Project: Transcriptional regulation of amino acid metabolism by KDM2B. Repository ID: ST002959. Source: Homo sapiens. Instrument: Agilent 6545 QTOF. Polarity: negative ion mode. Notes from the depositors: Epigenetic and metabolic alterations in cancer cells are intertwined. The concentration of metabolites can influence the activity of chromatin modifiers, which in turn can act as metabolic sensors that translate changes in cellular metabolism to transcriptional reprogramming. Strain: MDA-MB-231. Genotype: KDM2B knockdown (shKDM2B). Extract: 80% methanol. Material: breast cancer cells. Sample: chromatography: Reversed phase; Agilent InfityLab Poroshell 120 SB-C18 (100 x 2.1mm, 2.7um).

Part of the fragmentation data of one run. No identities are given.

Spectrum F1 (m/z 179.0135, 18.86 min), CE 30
strong (>30%): 133.0075 132.0120
medium (5-30%): 150.9524 134.9865 179.0131 102.9997
weak (<5%): 134.8748 159.0445 92.9947 121.0281

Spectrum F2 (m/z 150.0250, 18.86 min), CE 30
strong (>30%): 105.0158 131.0121 104.0195 130.0165
medium (5-30%): 150.0226
weak (<5%): 103.0225 122.9527 116.0734

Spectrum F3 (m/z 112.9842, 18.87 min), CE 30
strong (>30%): 68.9942
medium (5-30%): 112.9848
weak (<5%): 78.9075 84.0388

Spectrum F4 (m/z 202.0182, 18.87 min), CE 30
strong (>30%): 157.0151
medium (5-30%): 129.0198 156.0188
weak (<5%): 116.9381 173.0268 157.9413 115.9312 113.9512 130.0166 75.0037 128.0234 71.0054

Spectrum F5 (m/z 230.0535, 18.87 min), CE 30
strong (>30%): 230.0521
medium (5-30%): 99.9242 86.0085 185.9247 87.0051
weak (<5%): 100.0248 166.9896 101.0209 213.0372 133.1444 165.0882 69.9865 50.9367

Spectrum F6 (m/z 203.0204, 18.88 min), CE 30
strong (>30%): 158.0108 157.0151
medium (5-30%): 130.0166 129.0197
weak (<5%): 174.0240

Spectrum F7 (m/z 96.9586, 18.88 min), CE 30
strong (>30%): 96.9584 78.9574
weak (<5%): 79.9557

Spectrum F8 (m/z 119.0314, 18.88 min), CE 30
strong (>30%): 71.6730 77.0296 97.3425 109.0124

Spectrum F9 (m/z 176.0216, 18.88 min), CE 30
strong (>30%): 146.9593
medium (5-30%): 118.9649 113.0009 160.9754 92.9947 131.0138 147.9624
weak (<5%): 130.0152 176.0206 145.0284

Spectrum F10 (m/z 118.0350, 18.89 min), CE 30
strong (>30%): 73.0277 115.7786 65.8707 66.5617

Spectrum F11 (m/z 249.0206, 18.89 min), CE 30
strong (>30%): 203.0147 175.0193 219.0265 202.0171 174.0243
medium (5-30%): 218.0310 131.0125 221.0263 220.0305 102.9996 231.0518 232.0475
weak (<5%): 130.0152 217.0359

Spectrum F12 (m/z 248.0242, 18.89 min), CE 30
strong (>30%): 202.0196 174.0241 203.0146 218.0309 175.0191 219.0264
medium (5-30%): 201.0213 217.0329 220.0291 173.0267 131.0121 130.0164 221.0260 102.9997
